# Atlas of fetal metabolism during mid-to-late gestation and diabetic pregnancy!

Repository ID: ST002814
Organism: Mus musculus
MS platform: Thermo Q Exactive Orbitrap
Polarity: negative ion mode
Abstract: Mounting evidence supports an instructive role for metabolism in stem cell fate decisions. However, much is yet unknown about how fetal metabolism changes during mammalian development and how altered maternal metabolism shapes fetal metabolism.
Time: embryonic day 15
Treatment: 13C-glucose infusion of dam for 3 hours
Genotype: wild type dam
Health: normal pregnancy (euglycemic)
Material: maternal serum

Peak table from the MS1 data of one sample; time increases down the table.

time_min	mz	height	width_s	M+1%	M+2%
11.93	145.0907	1.1e5	17	-	-
11.93	174.9455	1.1e5	61	-	-
11.93	306.0754	9.9e4	71	-	-
11.93	146.0938	8.7e4	20	-	-
11.93	269.0721	8.5e4	31	-	-
11.93	419.1483	8.2e4	24	-	-
11.93	145.1418	8.2e4	17	-	-
11.93	216.9270	7.5e4	41	-	-
11.93	397.1664	7.3e4	20	-	-
11.93	481.2711	6.7e4	17	-	-
11.93	308.0562	6.6e4	58	-	-
11.93	190.9884	6.4e4	24	-	-
11.93	281.0299	6.3e4	27	-	-
11.93	329.1582	5.8e4	17	-	-
11.93	194.9449	5.6e4	58	-	-
11.93	385.0148	5.4e4	24	-	-
11.93	245.0534	5.0e4	27	-	-
11.93	423.0356	4.9e4	20	-	-
11.93	216.9176	4.9e4	31	-	-
11.93	145.1446	4.4e4	27	-	-
11.93	356.8967	4.0e4	51	-	-
11.93	117.9271	4.0e4	109	-	-
11.93	343.0329	3.8e4	27	-	-
11.93	154.0604	3.4e4	44	-	-
11.93	591.1223	3.3e4	14	-	-
11.93	601.2298	3.2e4	17	-	-
11.93	145.1043	3.1e4	20	-	-
11.93	201.0634	3.1e4	27	-	-
11.93	145.0892	3.1e4	17	-	-
11.93	476.1442	3.0e4	27	-	-
11.93	447.0076	2.8e4	31	-	-
11.93	445.0171	2.8e4	31	-	-
11.93	165.0628	2.7e4	20	-	-
11.93	176.9345	2.7e4	71	-	-
11.93	325.1605	2.6e4	20	-	-
11.93	521.2631	2.6e4	17	-	-
11.93	435.1219	2.6e4	20	-	-
11.93	385.0039	2.5e4	24	-	-
11.93	479.2760	2.4e4	17	-	-
11.93	425.0243	2.4e4	20	-	-
11.93	195.0499	2.3e4	78	-	-
11.93	245.0223	2.3e4	27	-	-
11.93	305.0616	2.1e4	24	-	-
11.93	574.0681	2.0e4	24	-	-
11.93	181.0575	2.0e4	20	-	-
11.93	188.0917	2.0e4	119	-	-
11.93	397.0392	2.0e4	30	-	-
11.93	457.0180	1.8e4	34	-	-
11.93	344.0618	1.8e4	27	-	-
11.93	338.8855	1.8e4	48	-	-
11.93	198.9161	1.7e4	44	-	-
11.93	459.1407	1.6e4	20	-	-
11.93	428.9949	1.6e4	27	-	-
11.93	146.0444	1.6e4	275	-	-
11.93	191.9513	1.5e4	61	-	-
11.93	254.9120	1.4e4	41	-	-
11.93	194.9352	1.3e4	24	-	-
11.93	118.9253	1.2e4	50	-	-
11.93	328.0571	1.2e4	35	-	-
11.93	96.9429	1.0e4	55	-	-
11.98	116.9270	4.1e5	102	-	-
11.98	251.0614	1.4e5	31	-	-
11.98	145.1152	1.4e5	20	-	-
11.98	241.0850	1.2e5	23	-	-
11.98	345.0583	8.2e4	27	-	-
11.98	334.1406	7.1e4	27	-	-
11.98	145.1027	7.0e4	20	-	-
11.98	356.1846	5.7e4	20	-	-
11.98	427.0065	5.0e4	34	-	-
11.98	267.0356	4.6e4	31	-	-
11.98	351.1815	4.3e4	23	-	-
11.98	118.0493	4.0e4	57	-	-
11.98	199.0683	3.4e4	27	-	-
11.98	413.1395	3.2e4	17	-	-
11.98	449.1179	3.1e4	20	-	-
11.98	115.9191	3.0e4	30	-	-
11.98	327.0481	2.8e4	27	-	-
11.98	349.0298	2.7e4	34	-	-
11.98	524.9837	2.5e4	27	-	-
11.98	286.9330	2.5e4	48	-	-
11.98	145.1015	2.5e4	34	-	-
11.98	321.0583	2.4e4	23	-	-
11.98	251.9617	2.2e4	38	-	-
11.98	369.1507	2.2e4	20	-	-
11.98	230.0748	2.1e4	17	-	-
11.98	216.9080	2.0e4	24	-	-
11.98	367.0404	2.0e4	27	-	-
11.98	615.0930	2.0e4	20	-	-
11.98	307.0279	2.0e4	31	-	-
11.98	504.9844	1.8e4	23	-	-
11.98	595.0933	1.6e4	20	-	-
11.98	196.8932	1.5e4	35	-	-
11.98	417.1527	1.5e4	23	-	-
11.98	192.0308	1.5e4	44	-	-
11.98	141.0654	1.3e4	37	-	-
11.98	218.9431	1.2e4	41	-	-
11.98	296.9204	1.2e4	38	-	-
11.98	361.0818	1.0e4	27	-	-
12.04	182.9903	1.2e5	78	-	-
12.04	182.8965	1.1e5	20	-	-
